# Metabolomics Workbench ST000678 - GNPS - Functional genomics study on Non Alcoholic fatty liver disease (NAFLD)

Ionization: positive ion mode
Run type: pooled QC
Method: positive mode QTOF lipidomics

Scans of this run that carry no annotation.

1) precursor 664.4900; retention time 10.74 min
147.121 2
149.135 1
161.130 2
175.145 2
217.195 1
219.205 3
243.209 3
259.245 3
367.350 3
369.351 100
377.250 2
440.209 3
495.268 6
496.263 11
551.315 3
552.337 14
552.361 1
608.394 21
629.539 5
647.429 2
647.578 3
647.655 2
647.687 2

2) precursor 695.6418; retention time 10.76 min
119.090 1
121.093 1
124.122 1
136.120 2
147.117 2
148.124 3
150.137 2
161.131 3
162.134 2
204.177 1
205.187 2
215.181 1
217.189 1
233.220 2
244.217 2
245.218 2
248.246 1
249.246 3
258.226 1
288.273 4
300.281 1
315.296 1
327.235 4
328.310 1
369.351 26
370.354 82
371.357 100
372.363 38
580.540 69
678.509 2
678.547 2
678.672 2
693.364 1
695.638 85

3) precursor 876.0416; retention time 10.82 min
263.235 3
340.303 3
575.506 53
576.506 100
577.519 67
578.520 93
601.521 48
602.526 96
603.537 15
604.525 4
604.557 10
605.543 4
840.721 3
840.764 4
858.764 25
858.807 4
858.870 4

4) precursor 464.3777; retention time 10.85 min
74.099 93
88.110 21
102.127 9
223.066 7
341.024 4
343.028 17
377.234 13
447.111 5
464.377 100

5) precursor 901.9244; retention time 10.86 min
263.234 6
265.254 5
578.531 4
600.501 11
601.520 53
602.526 100
602.621 7
603.538 36
604.540 61
627.525 4
628.534 19
884.770 23
884.805 8
901.922 5

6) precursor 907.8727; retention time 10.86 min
59.063 18
577.517 31
578.521 50
579.522 4
603.535 10
604.536 30
605.542 73
606.547 94
607.558 93
608.564 100
609.568 14
610.576 11
633.576 25
634.585 45
890.820 7
904.964 4

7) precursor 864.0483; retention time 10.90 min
307.293 2
561.540 2
563.541 41
564.542 88
576.507 2
577.518 12
578.525 23
579.521 1
579.543 1
589.553 39
590.559 100
603.514 2
604.527 3
828.823 2
846.790 23
846.824 5
846.875 3

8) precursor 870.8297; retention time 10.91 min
254.253 1
573.486 1
575.496 1
579.535 4
580.538 10
581.537 33
582.543 40
583.546 21
597.486 1
599.519 1
866.829 1
870.829 100

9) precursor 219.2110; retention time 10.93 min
54.988 6
71.953 2
79.053 16
93.073 15
95.080 18
98.975 86
99.980 8
107.082 31
135.107 10
158.011 10
158.994 29
159.032 45
163.143 7
203.137 6
219.210 100

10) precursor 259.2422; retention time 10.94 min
81.068 6
88.114 9
91.058 20
95.083 9
95.092 2
98.975 59
109.104 2
119.083 12
133.099 19
147.115 14
147.123 9
151.147 6
157.972 9
158.012 83
189.163 23
199.036 10
200.054 7
203.176 27
217.198 7
224.213 14
259.241 100

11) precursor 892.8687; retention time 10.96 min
549.487 3
551.509 5
563.498 3
565.513 4
575.376 3
577.514 15
579.533 20
591.531 100
593.547 80
605.543 74
607.565 8
619.563 48
621.578 2
633.585 2
827.655 10
857.686 3
857.718 5
875.810 2

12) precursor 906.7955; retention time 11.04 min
265.252 1
267.269 1
549.488 2
577.519 20
579.534 4
605.549 100
607.565 72
633.582 24
635.597 1
661.612 2
889.819 3
903.949 2

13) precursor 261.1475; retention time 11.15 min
98.976 64
99.978 10
120.088 10
121.104 42
140.002 56
160.040 72
201.053 41
242.974 15
261.144 100

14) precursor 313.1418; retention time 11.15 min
65.038 3
71.088 3
91.055 73
95.085 5
103.130 1
105.029 2
149.022 100
175.145 6
205.085 18
205.098 6
217.206 3
230.944 3
253.210 3

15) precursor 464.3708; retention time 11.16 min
74.098 100
88.107 7
88.116 2
241.099 4

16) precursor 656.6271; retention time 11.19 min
123.115 1
135.116 2
147.124 2
161.135 2
175.149 2
215.174 2
233.214 3
241.196 2
243.203 1
257.223 1
281.008 4
309.044 7
327.309 2
337.068 1
369.349 100
411.367 1
439.380 4
495.432 3
549.288 6
561.324 1
579.335 5
579.355 2
591.360 7
591.384 8
621.416 5
639.418 2
639.442 3

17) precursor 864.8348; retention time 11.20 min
549.487 4
563.539 21
563.571 2
565.550 88
577.519 18
577.554 2
579.534 2
591.568 100
593.573 3
593.599 2
605.537 4
619.600 5
829.797 2
847.809 19
864.829 96

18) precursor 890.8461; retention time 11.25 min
59.064 1
262.256 1
369.353 2
547.469 2
547.500 1
561.512 2
575.479 1
575.509 4
577.538 1
589.502 2
589.548 3
589.573 3
591.524 5
591.565 30
593.586 34
603.535 10
604.547 1
605.553 5
617.580 30
619.585 2
619.618 4
645.598 3
645.626 8
647.612 2
673.643 1
830.856 1
841.809 1
855.788 1
855.875 4
855.912 2
873.757 1
873.821 4
873.855 5
873.902 5
873.949 2
890.842 100

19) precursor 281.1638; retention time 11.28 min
93.032 2
121.027 3
122.031 3
123.035 3
149.022 51
150.027 80
151.028 100
205.085 6
206.089 8
207.092 18
281.167 25

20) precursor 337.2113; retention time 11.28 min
59.062 100
84.084 1
210.177 1
254.152 4
337.215 63

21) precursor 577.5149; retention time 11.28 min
414.289 3
577.511 100

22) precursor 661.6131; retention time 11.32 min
151.149 1
301.130 4
383.142 3
661.608 100

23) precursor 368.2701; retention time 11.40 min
88.113 100
89.116 47
90.123 8
199.968 1
281.109 3
307.962 2
323.312 3
323.324 4
351.244 2
368.273 75

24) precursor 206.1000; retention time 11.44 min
88.113 4
104.991 16
111.041 5
119.026 30
121.033 10
127.957 20
145.968 41
149.024 90
150.023 65
150.034 39
164.952 100
171.068 12
171.097 33
171.111 18

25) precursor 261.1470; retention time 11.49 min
88.110 4
98.977 100
99.976 22
124.025 5
140.001 5
140.011 3
140.967 22
141.003 3
156.982 19
158.990 11
159.003 6
160.020 24
183.057 3
197.125 13
200.926 22
201.025 48
201.049 3
201.062 11
201.070 6
219.094 3
220.073 10
226.196 11
243.080 17

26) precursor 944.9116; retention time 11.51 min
279.152 2
369.352 9
575.505 7
577.517 5
601.519 19
603.522 3
623.555 2
623.576 6
643.604 4
645.619 95
647.577 3
647.633 100
671.574 15
671.631 62
673.655 11
909.898 3
927.821 3
927.874 25
927.927 3
927.979 4

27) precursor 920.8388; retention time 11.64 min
257.232 1
367.336 2
369.352 5
473.443 1
541.500 1
621.575 2
621.611 1
623.576 85
647.579 15
649.591 1
903.794 1
903.935 1
920.849 100

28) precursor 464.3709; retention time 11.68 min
74.099 41
88.109 3
149.023 2
185.117 2
431.091 1
464.376 100

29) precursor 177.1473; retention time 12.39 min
56.964 2
59.052 100
91.062 3
93.070 2
98.975 37
101.096 26
117.013 3
118.001 2
118.099 2
119.027 16
121.031 2
131.083 7
133.080 4
134.098 14
135.019 6
135.064 8
135.928 2
135.969 5
136.112 2
144.077 2
146.090 1
147.085 2
147.096 2
148.105 4
149.023 28
158.984 2
159.001 2
159.033 14
159.086 2
159.097 1
159.141 6
160.096 1
160.109 4
161.104 3
162.092 5
162.117 2

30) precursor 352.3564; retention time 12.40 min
74.098 88
88.111 1
149.024 2
267.152 1
279.092 1
352.356 100
